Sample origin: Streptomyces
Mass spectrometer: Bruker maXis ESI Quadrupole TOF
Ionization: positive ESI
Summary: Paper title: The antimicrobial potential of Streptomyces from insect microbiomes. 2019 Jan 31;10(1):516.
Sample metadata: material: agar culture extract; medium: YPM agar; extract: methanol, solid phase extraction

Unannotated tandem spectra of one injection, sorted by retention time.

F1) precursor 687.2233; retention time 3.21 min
strong (>30%): 687.226
medium (5-30%): 669.217

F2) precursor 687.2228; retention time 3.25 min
strong (>30%): 687.227
medium (5-30%): 669.218
weak (<5%): 673.221 670.219

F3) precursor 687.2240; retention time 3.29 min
strong (>30%): 687.227
medium (5-30%): 671.220
weak (<5%): 670.213

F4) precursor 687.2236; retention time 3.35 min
strong (>30%): 687.228
medium (5-30%): 669.218
weak (<5%): 249.125

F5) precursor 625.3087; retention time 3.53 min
strong (>30%): 625.311
medium (5-30%): 622.026 607.303 589.290 562.280 540.000 508.269 491.243 426.199
weak (<5%): 590.276 579.313 552.263

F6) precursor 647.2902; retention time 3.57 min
strong (>30%): 647.293
weak (<5%): 647.413

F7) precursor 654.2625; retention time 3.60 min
strong (>30%): 654.265
medium (5-30%): 637.251 636.253 608.259 537.223
weak (<5%): 652.265 649.300 619.230 538.227 471.173 439.161 410.136 295.073 239.048 226.040 166.089

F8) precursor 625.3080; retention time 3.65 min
strong (>30%): 625.312
medium (5-30%): 623.337 622.026 608.299 607.306 590.274 525.293 508.269

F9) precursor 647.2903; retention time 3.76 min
strong (>30%): 647.293
weak (<5%): 645.278

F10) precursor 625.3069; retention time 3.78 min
strong (>30%): 625.311 623.296 606.283 605.286
medium (5-30%): 623.032 622.027 607.291 588.277 587.273 562.278 508.270 507.202 425.196 407.187 324.113
weak (<5%): 590.274 589.294 506.219 463.209 408.176

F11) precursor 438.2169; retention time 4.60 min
strong (>30%): 406.194
medium (5-30%): 438.221 408.198 407.196 305.109 224.090

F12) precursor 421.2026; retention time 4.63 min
strong (>30%): 421.204
medium (5-30%): 403.194 377.190 305.110 239.100 223.106 196.095
weak (<5%): 404.198 387.201 378.193 349.158 348.153 335.146 277.117 265.151 250.115 224.109 222.097 210.099 207.111 205.094 193.097

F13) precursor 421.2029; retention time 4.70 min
strong (>30%): 421.204
medium (5-30%): 403.195 377.191 360.190 349.160 348.154 335.144 305.109 239.103 223.106 222.096 196.097 195.073
weak (<5%): 277.113 250.116 234.122 233.086 207.112 205.098 177.077

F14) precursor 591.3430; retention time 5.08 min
strong (>30%): 591.345
weak (<5%): 589.329

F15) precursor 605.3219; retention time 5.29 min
strong (>30%): 605.325
medium (5-30%): 389.216
weak (<5%): 588.317 587.310 489.235

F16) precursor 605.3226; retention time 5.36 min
strong (>30%): 605.325
weak (<5%): 603.309 588.322 587.313 489.232 407.227 389.213 323.204

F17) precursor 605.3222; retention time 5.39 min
strong (>30%): 605.324
medium (5-30%): 323.204
weak (<5%): 588.321 389.215 221.132

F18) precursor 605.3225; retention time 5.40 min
strong (>30%): 605.325
medium (5-30%): 508.330 507.325
weak (<5%): 588.320 323.206 307.211 261.120

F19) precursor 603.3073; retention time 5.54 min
strong (>30%): 603.310
medium (5-30%): 406.214 405.208 321.188 201.125
weak (<5%): 421.209 307.210 221.090 200.093 154.089

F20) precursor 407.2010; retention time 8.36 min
strong (>30%): 407.203 223.095
medium (5-30%): 225.101 224.099
weak (<5%): 207.100

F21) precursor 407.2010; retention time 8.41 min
strong (>30%): 407.203 223.095
medium (5-30%): 224.098 207.101
weak (<5%): 363.213 225.099

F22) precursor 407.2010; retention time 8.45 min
strong (>30%): 407.203 223.095
medium (5-30%): 224.098 207.099
weak (<5%): 363.213

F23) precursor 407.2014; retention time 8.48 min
strong (>30%): 407.202 223.094
medium (5-30%): 224.099

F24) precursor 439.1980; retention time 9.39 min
strong (>30%): 255.090
medium (5-30%): 273.101 256.094 253.075 241.075 237.081 181.056 179.039
weak (<5%): 271.085 259.088 211.102 199.067 197.051 155.041

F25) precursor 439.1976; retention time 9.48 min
strong (>30%): 435.234 223.095
medium (5-30%): 436.238 280.144 273.100 255.091 251.124 241.074 238.114 237.111 235.130 224.100 197.049 181.056

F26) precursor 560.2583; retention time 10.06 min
strong (>30%): 560.261
medium (5-30%): 557.394

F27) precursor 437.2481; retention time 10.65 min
strong (>30%): 405.224 239.126 221.116
medium (5-30%): 437.249 435.270 433.284 406.226 254.151 240.130 207.100

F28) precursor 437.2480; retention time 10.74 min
strong (>30%): 406.227 405.223 239.126
medium (5-30%): 437.249 240.129 221.116 208.102 207.100 177.126

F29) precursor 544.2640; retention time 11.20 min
strong (>30%): 544.266
weak (<5%): 542.276 541.278 343.150 200.954

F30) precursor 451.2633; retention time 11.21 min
strong (>30%): 420.242 419.239 221.116
medium (5-30%): 451.264 421.245 222.118
weak (<5%): 375.248 223.120 177.126

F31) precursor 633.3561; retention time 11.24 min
strong (>30%): 633.359
medium (5-30%): 435.234 433.255 422.223 421.219 419.241 223.094 221.114
weak (<5%): 525.251 434.252 363.211 238.111 237.110 224.098

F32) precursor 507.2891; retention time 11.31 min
strong (>30%): 507.291 309.167
medium (5-30%): 419.239 405.223 324.185 323.182 310.170 221.115
weak (<5%): 463.301 420.240 406.230 265.176 222.118 207.098

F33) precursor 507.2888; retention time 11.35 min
strong (>30%): 507.292 309.167
medium (5-30%): 420.242 419.239 405.224 323.183 310.170 221.116
weak (<5%): 406.226 324.188 311.174 265.177 222.119 207.099

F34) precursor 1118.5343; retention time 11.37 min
strong (>30%): 1118.543
medium (5-30%): 1110.036 1109.529 1109.036 1062.010 1061.513 1061.011 1060.510 1051.997 1039.009 1010.986 1010.479 1009.986 217.120
weak (<5%): 1104.042 1062.510 1052.520 1051.504 1047.510 1038.020 855.441 218.121

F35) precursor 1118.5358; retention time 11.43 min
strong (>30%): 1118.541
medium (5-30%): 1110.029 1109.538 1104.047 1062.516 1062.007 1061.507 1061.008 1060.512 1053.001 1052.518 1052.002 1046.516 1039.514 1010.986 1010.487 226.951 217.119 158.965
weak (<5%): 1039.015

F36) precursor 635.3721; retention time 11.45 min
strong (>30%): 635.375
medium (5-30%): 632.875 632.370 451.262 437.250 423.238 419.240 239.127
weak (<5%): 633.356 221.114

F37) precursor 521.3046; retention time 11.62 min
strong (>30%): 521.307 323.182
medium (5-30%): 517.367 420.239 419.240 337.199 324.186 309.166 221.115

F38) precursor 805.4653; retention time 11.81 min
strong (>30%): 805.470
medium (5-30%): 803.453
weak (<5%): 622.363 621.361 608.345 607.343 603.346 590.338 589.331 424.236 423.235 406.227 405.224 401.248 383.241 369.226 239.127 200.139 199.134 185.118 181.124 167.109

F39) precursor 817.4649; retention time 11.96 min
strong (>30%): 817.468
medium (5-30%): 619.339 423.232 421.218 226.951 199.133
weak (<5%): 617.366

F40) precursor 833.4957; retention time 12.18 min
strong (>30%): 833.500
weak (<5%): 831.485 649.390 636.379 635.374 622.368 617.364 438.251 437.250 433.255 424.239 423.234 419.239 239.125 217.143 213.149 200.952 200.137 199.134 195.139 185.119 181.124

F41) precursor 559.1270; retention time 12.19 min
strong (>30%): 559.129
medium (5-30%): 357.067 356.069 355.068 282.051 268.996 268.000 266.999 223.064 207.034
weak (<5%): 358.068 299.061 283.049 281.050 269.995 225.062 225.043 224.064 216.940 209.030 208.033 191.002

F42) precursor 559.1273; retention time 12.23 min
strong (>30%): 559.130
medium (5-30%): 357.068 356.070 355.069 281.051 266.998 223.064 207.034
weak (<5%): 554.872 358.070 283.049 282.052 270.000 268.997 268.000 265.018 226.063 225.063 225.043 224.065 209.031 208.033

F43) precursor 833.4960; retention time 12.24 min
strong (>30%): 833.501
medium (5-30%): 437.249
weak (<5%): 635.375 617.367 423.235 239.129 200.951 199.133 181.123 167.112

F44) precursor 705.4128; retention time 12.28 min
strong (>30%): 705.416
medium (5-30%): 507.292 405.223 323.183
weak (<5%): 603.350 508.294 419.236 309.165 226.950 200.954

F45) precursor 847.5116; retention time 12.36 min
strong (>30%): 847.516
weak (<5%): 845.500 690.879 650.393 649.390 632.381 631.379 451.266 438.251 437.251 433.253 239.125 217.143 213.150 200.135 199.133 195.140 182.126 181.124

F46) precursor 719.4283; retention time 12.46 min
strong (>30%): 719.431
medium (5-30%): 522.309 521.304 419.240 323.182 310.926 216.942 200.953 174.956
weak (<5%): 507.289

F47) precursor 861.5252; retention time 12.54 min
strong (>30%): 861.531
medium (5-30%): 226.952
weak (<5%): 859.524

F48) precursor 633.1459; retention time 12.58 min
strong (>30%): 633.148
medium (5-30%): 631.380 357.066 356.069 355.069 281.051 266.999 223.065 207.033
weak (<5%): 433.256 358.067 343.014 342.019 341.016 283.048 282.052 268.997 267.999 225.062 224.065 209.031 208.035

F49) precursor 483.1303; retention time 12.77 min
strong (>30%): 483.132 283.047 282.051 281.050 221.085
medium (5-30%): 357.068 356.070 355.067 285.007 284.051 268.996 267.999 266.999 265.019 226.042 224.064 223.081 223.064 222.086 209.031 208.034 207.033

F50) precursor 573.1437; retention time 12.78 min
strong (>30%): 573.146
medium (5-30%): 357.067 356.069 355.068 301.212 283.050 282.052 281.051 267.000 239.078 238.082 237.080 223.063 207.034
weak (<5%): 358.068 343.011 328.963 301.063 268.996 268.000 209.030 147.068

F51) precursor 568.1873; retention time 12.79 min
strong (>30%): 355.070 281.051 266.999 237.080 223.064
medium (5-30%): 415.036 357.068 356.070 342.016 341.019 326.966 285.011 283.050 282.052 267.998 238.081 226.951 224.063 207.070 207.034 158.966 147.068

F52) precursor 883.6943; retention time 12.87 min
strong (>30%): 883.699
medium (5-30%): 881.705 226.951 200.955 158.967
weak (<5%): 411.186

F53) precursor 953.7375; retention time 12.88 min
strong (>30%): 953.745
medium (5-30%): 301.212 226.952 200.951
weak (<5%): 951.546 530.430 529.426 297.300

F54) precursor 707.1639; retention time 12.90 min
strong (>30%): 707.167
medium (5-30%): 357.068 356.070 355.070 343.015 342.018 341.017 281.051 266.999 223.065
weak (<5%): 430.088 429.084 358.068 285.009 283.049 282.051 268.996 267.999 225.062 224.065 207.033 147.068

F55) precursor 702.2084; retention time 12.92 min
strong (>30%): 355.069 341.017 281.051 266.999 223.065
medium (5-30%): 430.088 429.088 371.101 359.025 357.066 356.070 343.015 342.018 299.061 297.081 283.047 282.051 268.001 225.059 208.034 207.034 147.068

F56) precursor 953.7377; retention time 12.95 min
strong (>30%): 953.743
weak (<5%): 530.428 529.428 437.187 311.309 297.296 226.952 200.953 193.018 158.967

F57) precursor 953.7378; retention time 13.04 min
strong (>30%): 953.743
weak (<5%): 697.612 547.437 529.424 445.333 431.283 413.266 312.314 311.311 297.298 277.144 226.953 200.952 193.053 179.003 158.966

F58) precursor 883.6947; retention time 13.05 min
strong (>30%): 883.699
medium (5-30%): 881.705 413.265 200.954
weak (<5%): 336.927

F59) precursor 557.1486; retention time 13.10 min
strong (>30%): 557.151
medium (5-30%): 357.068 356.070 355.070 343.015 283.049 282.052 281.051 268.998 268.000 266.999 223.064 216.942 208.033 207.034
weak (<5%): 358.069 342.019 341.018 225.063 224.066 221.085 209.031

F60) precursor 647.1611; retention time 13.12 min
strong (>30%): 647.163
medium (5-30%): 357.067 356.070 355.068 343.017 341.016 310.925 281.050 268.001 266.999 239.077 238.080 237.080 223.066 200.954 174.955
weak (<5%): 342.015 283.049 282.052 269.997 268.998 207.034

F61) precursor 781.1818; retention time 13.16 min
strong (>30%): 781.185 355.069
medium (5-30%): 429.088 357.068 356.070 342.017 341.017 283.049 282.052 281.051 266.999 223.063 207.033
weak (<5%): 372.100 371.098 359.028 358.067 343.015 268.996 268.000 224.066 147.069

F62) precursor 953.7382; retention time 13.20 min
strong (>30%): 953.744
weak (<5%): 951.820 949.824 530.431 529.427 445.331 337.119 312.316 311.314 297.297 277.149 226.952 200.953 193.055 179.002 158.965

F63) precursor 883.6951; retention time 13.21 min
strong (>30%): 883.700 881.704
weak (<5%): 783.687 226.952 158.965
